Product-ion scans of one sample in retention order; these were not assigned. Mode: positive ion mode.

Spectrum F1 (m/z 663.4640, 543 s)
251.048 ; intensité 6 | 307.108 ; intensité 7 | 327.078 ; intensité 30 | 328.082 ; intensité 8 | 383.141 ; intensité 69 | 384.143 ; intensité 15 | 439.204 ; intensité 80 | 440.208 ; intensité 26 | 495.266 ; intensité 100 | 496.268 ; intensité 29 | 497.273 ; intensité 7 | 551.328 ; intensité 47 | 552.330 ; intensité 16 | 607.389 ; intensité 16

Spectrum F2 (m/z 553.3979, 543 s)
88.965 ; intensité 14 | 136.117 ; intensité 14 | 246.846 ; intensité 13 | 263.208 ; intensité 21 | 265.835 ; intensité 15 | 284.267 ; intensité 12 | 299.358 ; intensité 13 | 312.734 ; intensité 14 | 313.180 ; intensité 100 | 314.191 ; intensité 26 | 440.189 ; intensité 13 | 445.277 ; intensité 12 | 551.331 ; intensité 25 | 553.395 ; intensité 32

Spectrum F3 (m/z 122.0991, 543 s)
106.067 ; intensité 71 | 107.070 ; intensité 100 | 108.077 ; intensité 22 | 122.095 ; intensité 42

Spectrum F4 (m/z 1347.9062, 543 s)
647.399 ; intensité 3 | 663.455 ; intensité 5 | 685.435 ; intensité 100 | 686.436 ; intensité 59 | 687.439 ; intensité 12 | 688.433 ; intensité 7

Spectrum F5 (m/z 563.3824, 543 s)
196.887 ; intensité 16 | 213.069 ; intensité 15 | 213.116 ; intensité 17 | 226.955 ; intensité 11 | 281.719 ; intensité 14 | 363.654 ; intensité 20 | 405.759 ; intensité 11 | 419.965 ; intensité 12 | 549.426 ; intensité 20 | 560.364 ; intensité 11 | 561.264 ; intensité 11 | 561.360 ; intensité 19 | 561.396 ; intensité 12 | 563.378 ; intensité 100

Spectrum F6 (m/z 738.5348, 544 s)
226.956 ; intensité 43 | 239.078 ; intensité 51 | 307.107 ; intensité 42 | 409.254 ; intensité 51 | 439.201 ; intensité 51 | 472.319 ; intensité 60 | 495.267 ; intensité 55 | 495.326 ; intensité 55 | 496.275 ; intensité 44 | 551.327 ; intensité 100 | 642.965 ; intensité 49 | 685.414 ; intensité 44 | 693.898 ; intensité 56 | 736.490 ; intensité 56

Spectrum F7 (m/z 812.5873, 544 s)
88.885 ; intensité 7 | 101.031 ; intensité 7 | 112.034 ; intensité 7 | 147.095 ; intensité 7 | 148.075 ; intensité 7 | 148.111 ; intensité 21 | 149.109 ; intensité 13 | 150.129 ; intensité 100 | 151.130 ; intensité 17 | 152.127 ; intensité 7 | 154.097 ; intensité 7 | 534.337 ; intensité 7 | 685.446 ; intensité 9 | 686.433 ; intensité 12

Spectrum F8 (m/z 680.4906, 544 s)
327.079 ; intensité 11 | 383.141 ; intensité 42 | 384.145 ; intensité 11 | 439.204 ; intensité 77 | 440.205 ; intensité 21 | 441.209 ; intensité 7 | 495.268 ; intensité 100 | 496.269 ; intensité 31 | 497.273 ; intensité 8 | 551.328 ; intensité 46 | 552.332 ; intensité 14 | 607.388 ; intensité 22 | 608.396 ; intensité 11 | 663.449 ; intensité 6

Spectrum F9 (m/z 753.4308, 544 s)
94.066 ; intensité 18 | 331.142 ; intensité 7 | 685.434 ; intensité 100 | 686.436 ; intensité 43 | 687.442 ; intensité 16 | 693.352 ; intensité 9 | 694.352 ; intensité 11 | 695.342 ; intensité 13 | 696.353 ; intensité 8 | 709.380 ; intensité 59 | 710.386 ; intensité 29 | 711.379 ; intensité 43 | 712.376 ; intensité 21 | 713.378 ; intensité 8

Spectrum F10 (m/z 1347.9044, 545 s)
685.434 ; intensité 100 | 686.437 ; intensité 42 | 687.441 ; intensité 11 | 688.448 ; intensité 3

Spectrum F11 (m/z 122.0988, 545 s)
103.955 ; intensité 38 | 106.067 ; intensité 82 | 107.072 ; intensité 100 | 120.080 ; intensité 44 | 122.095 ; intensité 51

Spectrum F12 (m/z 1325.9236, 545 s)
439.211 ; intensité 21 | 495.261 ; intensité 58 | 495.477 ; intensité 9 | 496.264 ; intensité 42 | 497.275 ; intensité 18 | 551.329 ; intensité 72 | 552.337 ; intensité 31 | 553.335 ; intensité 27 | 606.402 ; intensité 9 | 607.390 ; intensité 100 | 608.393 ; intensité 24 | 663.453 ; intensité 76 | 664.452 ; intensité 38 | 665.454 ; intensité 13

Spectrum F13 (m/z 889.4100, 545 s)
149.161 ; intensité 38 | 158.964 ; intensité 88 | 224.148 ; intensité 36 | 225.137 ; intensité 78 | 226.137 ; intensité 46 | 226.955 ; intensité 83 | 227.121 ; intensité 58 | 227.154 ; intensité 79 | 227.963 ; intensité 38 | 228.172 ; intensité 100 | 229.139 ; intensité 56 | 230.153 ; intensité 44 | 685.429 ; intensité 95 | 887.640 ; intensité 49

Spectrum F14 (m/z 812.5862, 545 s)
90.887 ; intensité 8 | 147.093 ; intensité 14 | 148.114 ; intensité 23 | 149.105 ; intensité 8 | 150.128 ; intensité 100 | 151.127 ; intensité 23 | 152.117 ; intensité 8 | 362.914 ; intensité 8 | 373.750 ; intensité 12 | 454.297 ; intensité 11 | 532.374 ; intensité 10 | 554.373 ; intensité 8 | 563.416 ; intensité 8 | 671.356 ; intensité 8

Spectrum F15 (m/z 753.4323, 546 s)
94.064 ; intensité 9 | 95.068 ; intensité 8 | 685.434 ; intensité 100 | 686.438 ; intensité 35 | 687.437 ; intensité 9 | 688.448 ; intensité 8 | 693.347 ; intensité 8 | 695.342 ; intensité 9 | 696.359 ; intensité 7 | 709.375 ; intensité 51 | 710.380 ; intensité 35 | 711.380 ; intensité 38 | 712.380 ; intensité 22 | 713.382 ; intensité 13

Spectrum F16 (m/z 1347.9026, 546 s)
685.434 ; intensité 100 | 686.437 ; intensité 43 | 687.440 ; intensité 12

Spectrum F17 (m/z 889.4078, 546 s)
95.990 ; intensité 18 | 158.964 ; intensité 100 | 224.143 ; intensité 53 | 225.136 ; intensité 25 | 225.198 ; intensité 22 | 226.951 ; intensité 59 | 227.151 ; intensité 26 | 228.173 ; intensité 62 | 229.178 ; intensité 35 | 230.155 ; intensité 23 | 685.430 ; intensité 58 | 686.454 ; intensité 22 | 793.508 ; intensité 24 | 887.655 ; intensité 25

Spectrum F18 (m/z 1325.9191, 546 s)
439.200 ; intensité 14 | 440.206 ; intensité 9 | 495.267 ; intensité 63 | 496.269 ; intensité 31 | 551.325 ; intensité 100 | 552.324 ; intensité 28 | 553.338 ; intensité 15 | 607.391 ; intensité 75 | 608.396 ; intensité 34 | 663.450 ; intensité 89 | 663.522 ; intensité 7 | 664.452 ; intensité 38 | 665.464 ; intensité 13 | 666.486 ; intensité 8

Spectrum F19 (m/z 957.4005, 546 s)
150.135 ; intensité 19 | 158.965 ; intensité 88 | 184.886 ; intensité 25 | 226.951 ; intensité 100 | 263.187 ; intensité 19 | 291.261 ; intensité 21 | 292.184 ; intensité 21 | 293.176 ; intensité 23 | 295.166 ; intensité 19 | 298.152 ; intensité 21 | 299.228 ; intensité 34 | 387.229 ; intensité 23 | 478.545 ; intensité 25 | 685.424 ; intensité 88

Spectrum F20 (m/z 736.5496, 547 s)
117.052 ; intensité 61 | 223.025 ; intensité 61 | 352.682 ; intensité 56 | 495.255 ; intensité 80 | 515.590 ; intensité 57 | 647.411 ; intensité 100 | 648.279 ; intensité 61 | 648.411 ; intensité 90 | 649.435 ; intensité 74 | 663.432 ; intensité 78 | 663.467 ; intensité 76 | 721.389 ; intensité 61 | 723.378 ; intensité 66 | 734.481 ; intensité 57

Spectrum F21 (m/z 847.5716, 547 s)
108.088 ; intensité 31 | 142.043 ; intensité 26 | 158.970 ; intensité 27 | 159.092 ; intensité 32 | 181.141 ; intensité 30 | 184.114 ; intensité 77 | 184.173 ; intensité 45 | 185.110 ; intensité 100 | 186.129 ; intensité 73 | 188.107 ; intensité 49 | 495.262 ; intensité 27 | 591.371 ; intensité 27 | 685.429 ; intensité 48 | 686.459 ; intensité 46

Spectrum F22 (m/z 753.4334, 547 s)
94.066 ; intensité 9 | 647.407 ; intensité 8 | 685.434 ; intensité 100 | 686.442 ; intensité 46 | 687.439 ; intensité 11 | 688.444 ; intensité 6 | 693.352 ; intensité 14 | 694.336 ; intensité 10 | 695.343 ; intensité 12 | 709.376 ; intensité 33 | 710.378 ; intensité 30 | 711.379 ; intensité 43 | 712.381 ; intensité 20 | 713.387 ; intensité 7

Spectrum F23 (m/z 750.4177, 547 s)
331.147 ; intensité 12 | 647.406 ; intensité 6 | 685.434 ; intensité 80 | 686.435 ; intensité 34 | 687.427 ; intensité 6 | 691.918 ; intensité 7 | 692.418 ; intensité 6 | 693.336 ; intensité 21 | 694.346 ; intensité 12 | 695.352 ; intensité 7 | 709.377 ; intensité 100 | 710.390 ; intensité 41 | 711.381 ; intensité 37 | 712.386 ; intensité 16

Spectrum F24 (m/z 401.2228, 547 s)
135.083 ; intensité 56 | 147.119 ; intensité 79 | 208.044 ; intensité 54 | 262.053 ; intensité 92 | 263.052 ; intensité 100 | 266.022 ; intensité 50 | 283.251 ; intensité 50 | 311.037 ; intensité 53 | 328.347 ; intensité 55 | 345.657 ; intensité 50 | 352.677 ; intensité 92 | 353.673 ; intensité 72 | 364.026 ; intensité 70 | 392.054 ; intensité 52

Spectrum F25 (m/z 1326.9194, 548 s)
226.949 ; intensité 20 | 439.201 ; intensité 9 | 440.191 ; intensité 9 | 495.263 ; intensité 65 | 496.266 ; intensité 31 | 551.324 ; intensité 36 | 552.330 ; intensité 35 | 553.332 ; intensité 9 | 607.390 ; intensité 67 | 608.392 ; intensité 42 | 609.406 ; intensité 18 | 663.450 ; intensité 100 | 664.459 ; intensité 52 | 665.459 ; intensité 25

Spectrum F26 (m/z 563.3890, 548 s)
158.963 ; intensité 100 | 213.159 ; intensité 51 | 226.948 ; intensité 87 | 233.209 ; intensité 63 | 273.167 ; intensité 64 | 293.867 ; intensité 57 | 303.095 ; intensité 73 | 321.759 ; intensité 70 | 371.162 ; intensité 67 | 417.684 ; intensité 51 | 468.903 ; intensité 79 | 522.383 ; intensité 51 | 525.408 ; intensité 67 | 561.376 ; intensité 64

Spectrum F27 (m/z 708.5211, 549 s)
327.077 ; intensité 16 | 383.139 ; intensité 45 | 439.202 ; intensité 53 | 440.210 ; intensité 20 | 495.266 ; intensité 100 | 496.268 ; intensité 35 | 551.327 ; intensité 69 | 552.329 ; intensité 34 | 607.389 ; intensité 46 | 608.399 ; intensité 27 | 609.390 ; intensité 13 | 663.449 ; intensité 12 | 664.459 ; intensité 23 | 665.452 ; intensité 10

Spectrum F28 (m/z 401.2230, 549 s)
62.051 ; intensité 25 | 105.076 ; intensité 27 | 117.069 ; intensité 29 | 147.115 ; intensité 47 | 195.146 ; intensité 29 | 291.071 ; intensité 47 | 317.142 ; intensité 24 | 324.653 ; intensité 100 | 345.165 ; intensité 29 | 345.683 ; intensité 24 | 352.684 ; intensité 35 | 353.173 ; intensité 26 | 353.685 ; intensité 42 | 354.177 ; intensité 28

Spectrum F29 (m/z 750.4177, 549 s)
551.329 ; intensité 7 | 653.314 ; intensité 8 | 685.433 ; intensité 100 | 686.439 ; intensité 45 | 687.440 ; intensité 8 | 691.398 ; intensité 12 | 693.349 ; intensité 22 | 694.349 ; intensité 11 | 695.349 ; intensité 10 | 709.379 ; intensité 77 | 710.386 ; intensité 55 | 711.383 ; intensité 44 | 712.390 ; intensité 16 | 747.500 ; intensité 8

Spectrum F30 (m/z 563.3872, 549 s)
177.135 ; intensité 86 | 226.948 ; intensité 66 | 251.004 ; intensité 61 | 273.196 ; intensité 56 | 331.214 ; intensité 53 | 366.975 ; intensité 55 | 388.087 ; intensité 64 | 397.094 ; intensité 77 | 449.233 ; intensité 55 | 467.994 ; intensité 77 | 547.338 ; intensité 64 | 553.993 ; intensité 70 | 561.340 ; intensité 59 | 561.384 ; intensité 100

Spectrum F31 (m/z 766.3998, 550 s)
100.122 ; intensité 20 | 108.080 ; intensité 100 | 109.076 ; intensité 16 | 256.071 ; intensité 14 | 308.976 ; intensité 14 | 431.285 ; intensité 17 | 438.292 ; intensité 20 | 439.203 ; intensité 14 | 495.304 ; intensité 14 | 547.296 ; intensité 16 | 592.234 ; intensité 15 | 594.201 ; intensité 14 | 666.312 ; intensité 14 | 741.445 ; intensité 20

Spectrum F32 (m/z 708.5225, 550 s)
327.075 ; intensité 6 | 383.140 ; intensité 27 | 384.142 ; intensité 12 | 439.205 ; intensité 52 | 440.209 ; intensité 15 | 495.266 ; intensité 100 | 496.267 ; intensité 34 | 551.326 ; intensité 45 | 552.328 ; intensité 22 | 607.387 ; intensité 54 | 608.394 ; intensité 17 | 609.404 ; intensité 8 | 663.452 ; intensité 14 | 664.447 ; intensité 11

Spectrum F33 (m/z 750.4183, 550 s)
471.146 ; intensité 10 | 495.263 ; intensité 19 | 607.387 ; intensité 10 | 647.433 ; intensité 13 | 648.421 ; intensité 13 | 685.433 ; intensité 100 | 686.436 ; intensité 41 | 693.346 ; intensité 18 | 695.341 ; intensité 14 | 709.379 ; intensité 83 | 710.380 ; intensité 49 | 711.385 ; intensité 62 | 712.377 ; intensité 22 | 713.795 ; intensité 11

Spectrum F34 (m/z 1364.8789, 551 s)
158.967 ; intensité 7 | 265.981 ; intensité 8 | 551.323 ; intensité 15 | 607.363 ; intensité 15 | 607.399 ; intensité 15 | 611.308 ; intensité 7 | 645.339 ; intensité 7 | 646.386 ; intensité 10 | 663.454 ; intensité 25 | 664.451 ; intensité 10 | 701.407 ; intensité 100 | 702.411 ; intensité 47 | 703.417 ; intensité 31 | 704.399 ; intensité 7

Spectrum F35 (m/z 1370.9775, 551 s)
226.950 ; intensité 18 | 495.267 ; intensité 34 | 496.267 ; intensité 19 | 551.331 ; intensité 50 | 552.295 ; intensité 17 | 552.331 ; intensité 36 | 607.387 ; intensité 66 | 608.401 ; intensité 26 | 663.454 ; intensité 100 | 664.454 ; intensité 65 | 686.446 ; intensité 18 | 702.399 ; intensité 15 | 708.494 ; intensité 21 | 709.523 ; intensité 21

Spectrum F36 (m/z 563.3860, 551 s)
90.980 ; intensité 45 | 163.979 ; intensité 43 | 221.930 ; intensité 61 | 226.956 ; intensité 100 | 251.158 ; intensité 55 | 264.855 ; intensité 46 | 279.059 ; intensité 64 | 282.277 ; intensité 66 | 308.836 ; intensité 38 | 523.465 ; intensité 45 | 525.457 ; intensité 38 | 560.877 ; intensité 46 | 561.380 ; intensité 74 | 561.490 ; intensité 34

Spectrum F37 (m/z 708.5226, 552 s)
327.068 ; intensité 11 | 363.175 ; intensité 12 | 383.140 ; intensité 38 | 384.145 ; intensité 15 | 439.204 ; intensité 67 | 440.204 ; intensité 27 | 495.265 ; intensité 100 | 496.272 ; intensité 29 | 551.325 ; intensité 69 | 552.333 ; intensité 34 | 607.391 ; intensité 69 | 608.391 ; intensité 37 | 663.454 ; intensité 30 | 664.457 ; intensité 10

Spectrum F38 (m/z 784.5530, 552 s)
78.882 ; intensité 4 | 106.067 ; intensité 6 | 107.076 ; intensité 7 | 122.062 ; intensité 4 | 122.097 ; intensité 100 | 123.097 ; intensité 18 | 124.088 ; intensité 13 | 471.298 ; intensité 4 | 495.267 ; intensité 8 | 551.326 ; intensité 9 | 607.375 ; intensité 5 | 608.392 ; intensité 4 | 685.447 ; intensité 4 | 686.443 ; intensité 7

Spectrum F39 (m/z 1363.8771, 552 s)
200.949 ; intensité 6 | 427.796 ; intensité 7 | 485.748 ; intensité 7 | 495.292 ; intensité 7 | 551.333 ; intensité 9 | 607.392 ; intensité 13 | 663.459 ; intensité 8 | 685.448 ; intensité 11 | 686.382 ; intensité 6 | 701.409 ; intensité 100 | 702.414 ; intensité 51 | 703.411 ; intensité 14 | 704.414 ; intensité 6 | 708.504 ; intensité 7

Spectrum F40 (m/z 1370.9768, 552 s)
495.258 ; intensité 28 | 509.840 ; intensité 12 | 551.333 ; intensité 44 | 552.325 ; intensité 26 | 607.388 ; intensité 43 | 608.390 ; intensité 40 | 663.452 ; intensité 100 | 664.456 ; intensité 45 | 665.468 ; intensité 21 | 685.441 ; intensité 15 | 702.426 ; intensité 14 | 703.425 ; intensité 18 | 708.509 ; intensité 31 | 709.396 ; intensité 14

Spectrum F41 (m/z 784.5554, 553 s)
46.915 ; intensité 5 | 106.065 ; intensité 7 | 107.069 ; intensité 8 | 118.092 ; intensité 6 | 122.097 ; intensité 100 | 123.096 ; intensité 9 | 124.087 ; intensité 12 | 158.963 ; intensité 7 | 252.191 ; intensité 6 | 439.210 ; intensité 8 | 440.201 ; intensité 7 | 495.254 ; intensité 7 | 607.389 ; intensité 8 | 685.432 ; intensité 13

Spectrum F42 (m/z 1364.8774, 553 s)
165.095 ; intensité 8 | 212.149 ; intensité 7 | 439.204 ; intensité 8 | 607.397 ; intensité 13 | 608.400 ; intensité 7 | 663.456 ; intensité 44 | 685.437 ; intensité 7 | 701.409 ; intensité 100 | 701.541 ; intensité 10 | 702.404 ; intensité 68 | 703.409 ; intensité 17 | 704.433 ; intensité 17 | 706.564 ; intensité 7 | 708.515 ; intensité 11

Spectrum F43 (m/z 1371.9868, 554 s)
493.702 ; intensité 19 | 495.271 ; intensité 52 | 496.311 ; intensité 23 | 551.326 ; intensité 81 | 607.389 ; intensité 90 | 607.434 ; intensité 53 | 608.393 ; intensité 48 | 663.450 ; intensité 100 | 663.526 ; intensité 23 | 664.455 ; intensité 91 | 665.458 ; intensité 42 | 685.428 ; intensité 38 | 708.510 ; intensité 42 | 709.543 ; intensité 25

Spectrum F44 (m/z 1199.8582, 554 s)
107.978 ; intensité 9 | 207.155 ; intensité 8 | 331.214 ; intensité 9 | 391.156 ; intensité 9 | 409.380 ; intensité 10 | 437.949 ; intensité 8 | 453.436 ; intensité 8 | 533.096 ; intensité 9 | 537.395 ; intensité 100 | 538.392 ; intensité 47 | 685.108 ; intensité 9 | 685.438 ; intensité 52 | 686.439 ; intensité 13 | 824.553 ; intensité 10

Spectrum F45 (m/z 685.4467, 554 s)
328.075 ; intensité 50 | 358.658 ; intensité 53 | 440.201 ; intensité 100 | 441.210 ; intensité 44 | 495.255 ; intensité 52 | 496.267 ; intensité 97 | 497.273 ; intensité 99 | 552.326 ; intensité 44 | 553.321 ; intensité 51 | 554.434 ; intensité 55 | 608.379 ; intensité 47 | 683.405 ; intensité 55 | 683.456 ; intensité 85 | 683.901 ; intensité 51

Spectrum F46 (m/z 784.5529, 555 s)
56.023 ; intensité 11 | 69.911 ; intensité 12 | 78.088 ; intensité 11 | 107.073 ; intensité 11 | 118.127 ; intensité 11 | 122.098 ; intensité 100 | 123.098 ; intensité 21 | 124.088 ; intensité 18 | 169.096 ; intensité 12 | 379.765 ; intensité 11 | 551.333 ; intensité 16 | 561.976 ; intensité 11 | 685.431 ; intensité 34 | 686.438 ; intensité 19

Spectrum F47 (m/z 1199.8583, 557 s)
239.094 ; intensité 22 | 338.922 ; intensité 16 | 502.389 ; intensité 21 | 537.396 ; intensité 100 | 538.385 ; intensité 23 | 539.402 ; intensité 41 | 540.409 ; intensité 15 | 665.479 ; intensité 21 | 684.232 ; intensité 17 | 685.429 ; intensité 75 | 687.463 ; intensité 17 | 688.445 ; intensité 16 | 804.146 ; intensité 16 | 860.605 ; intensité 18

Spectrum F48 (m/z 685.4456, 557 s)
239.811 ; intensité 76 | 288.937 ; intensité 80 | 384.145 ; intensité 92 | 399.222 ; intensité 82 | 433.254 ; intensité 89 | 462.396 ; intensité 82 | 473.140 ; intensité 97 | 523.479 ; intensité 98 | 525.964 ; intensité 86 | 599.394 ; intensité 83 | 618.523 ; intensité 98 | 682.425 ; intensité 100 | 682.941 ; intensité 79 | 683.443 ; intensité 100

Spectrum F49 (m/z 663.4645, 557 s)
251.049 ; intensité 18 | 327.074 ; intensité 18 | 328.079 ; intensité 17 | 383.140 ; intensité 55 | 384.143 ; intensité 13 | 439.204 ; intensité 56 | 440.203 ; intensité 16 | 441.222 ; intensité 11 | 495.262 ; intensité 100 | 496.265 ; intensité 26 | 551.330 ; intensité 55 | 552.335 ; intensité 20 | 607.388 ; intensité 16 | 608.393 ; intensité 9

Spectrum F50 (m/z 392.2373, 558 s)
67.886 ; intensité 21 | 102.925 ; intensité 44 | 117.069 ; intensité 28 | 147.114 ; intensité 35 | 149.023 ; intensité 36 | 150.018 ; intensité 20 | 194.955 ; intensité 20 | 197.944 ; intensité 27 | 215.931 ; intensité 21 | 251.017 ; intensité 37 | 251.054 ; intensité 25 | 256.979 ; intensité 22 | 269.025 ; intensité 100 | 307.065 ; intensité 24

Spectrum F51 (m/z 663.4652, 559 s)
251.053 ; intensité 14 | 307.108 ; intensité 13 | 327.077 ; intensité 35 | 328.078 ; intensité 17 | 375.684 ; intensité 12 | 383.138 ; intensité 83 | 384.143 ; intensité 28 | 439.202 ; intensité 99 | 440.203 ; intensité 52 | 441.226 ; intensité 17 | 495.266 ; intensité 100 | 496.268 ; intensité 57 | 551.329 ; intensité 55 | 552.332 ; intensité 18

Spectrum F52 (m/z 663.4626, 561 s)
180.201 ; intensité 31 | 214.919 ; intensité 30 | 276.860 ; intensité 28 | 281.956 ; intensité 28 | 308.112 ; intensité 28 | 327.080 ; intensité 55 | 383.135 ; intensité 80 | 439.197 ; intensité 44 | 495.264 ; intensité 100 | 496.276 ; intensité 42 | 551.332 ; intensité 73 | 570.120 ; intensité 32 | 607.400 ; intensité 36 | 610.786 ; intensité 28

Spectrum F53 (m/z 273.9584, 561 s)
123.876 ; intensité 55 | 130.935 ; intensité 89 | 142.910 ; intensité 43 | 154.069 ; intensité 57 | 156.894 ; intensité 100 | 176.933 ; intensité 52 | 178.903 ; intensité 47 | 184.075 ; intensité 48 | 193.022 ; intensité 69 | 195.914 ; intensité 47 | 218.763 ; intensité 49 | 223.894 ; intensité 49 | 232.933 ; intensité 64 | 265.137 ; intensité 55

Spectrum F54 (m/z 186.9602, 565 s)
95.088 ; intensité 32 | 97.967 ; intensité 39 | 98.960 ; intensité 100 | 101.957 ; intensité 41 | 110.000 ; intensité 27 | 112.918 ; intensité 30 | 118.940 ; intensité 37 | 126.969 ; intensité 41 | 127.131 ; intensité 35 | 129.965 ; intensité 27 | 155.062 ; intensité 30 | 162.911 ; intensité 37 | 167.910 ; intensité 31 | 174.125 ; intensité 34

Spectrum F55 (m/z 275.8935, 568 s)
82.902 ; intensité 31 | 133.888 ; intensité 26 | 149.018 ; intensité 28 | 162.878 ; intensité 28 | 163.903 ; intensité 30 | 165.912 ; intensité 31 | 167.039 ; intensité 27 | 183.913 ; intensité 100 | 185.116 ; intensité 28 | 185.927 ; intensité 38 | 199.131 ; intensité 28 | 213.924 ; intensité 27 | 214.920 ; intensité 27 | 230.905 ; intensité 26

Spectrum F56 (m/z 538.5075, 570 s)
339.982 ; intensité 73 | 359.076 ; intensité 80 | 395.465 ; intensité 96 | 395.992 ; intensité 70 | 397.828 ; intensité 86 | 406.421 ; intensité 89 | 411.262 ; intensité 79 | 423.473 ; intensité 84 | 433.470 ; intensité 100 | 443.149 ; intensité 73 | 444.307 ; intensité 75 | 445.738 ; intensité 79 | 483.850 ; intensité 82 | 528.134 ; intensité 95

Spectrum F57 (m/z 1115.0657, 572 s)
101.005 ; intensité 14 | 176.020 ; intensité 16 | 177.007 ; intensité 16 | 192.000 ; intensité 19 | 194.035 ; intensité 100 | 195.035 ; intensité 19 | 196.035 ; intensité 88 | 197.038 ; intensité 16 | 454.127 ; intensité 32 | 740.849 ; intensité 24 | 779.243 ; intensité 25 | 878.559 ; intensité 15 | 927.150 ; intensité 17 | 1018.984 ; intensité 14

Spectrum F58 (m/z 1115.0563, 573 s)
107.962 ; intensité 10 | 136.073 ; intensité 11 | 146.993 ; intensité 13 | 193.019 ; intensité 10 | 193.124 ; intensité 11 | 194.034 ; intensité 100 | 195.032 ; intensité 12 | 196.034 ; intensité 33 | 199.994 ; intensité 11 | 204.025 ; intensité 10 | 790.641 ; intensité 12 | 870.436 ; intensité 15 | 917.388 ; intensité 12 | 1002.986 ; intensité 11

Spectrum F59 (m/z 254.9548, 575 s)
138.967 ; intensité 35 | 163.900 ; intensité 30 | 165.902 ; intensité 30 | 168.925 ; intensité 51 | 183.911 ; intensité 100 | 193.880 ; intensité 26 | 198.132 ; intensité 32 | 201.926 ; intensité 34 | 201.963 ; intensité 26 | 204.955 ; intensité 31 | 213.953 ; intensité 28 | 215.914 ; intensité 36 | 226.912 ; intensité 32 | 240.900 ; intensité 27

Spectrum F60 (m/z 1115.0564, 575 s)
126.844 ; intensité 18 | 150.987 ; intensité 19 | 174.014 ; intensité 18 | 176.008 ; intensité 18 | 193.074 ; intensité 23 | 194.034 ; intensité 100 | 195.028 ; intensité 18 | 196.035 ; intensité 50 | 197.032 ; intensité 22 | 197.077 ; intensité 18 | 368.153 ; intensité 30 | 502.157 ; intensité 18 | 716.687 ; intensité 19 | 973.256 ; intensité 25

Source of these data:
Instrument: maXis
Extract: methanol
Dose: 10 µM
Run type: standard
Data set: NIH Pharmacologically Active Library
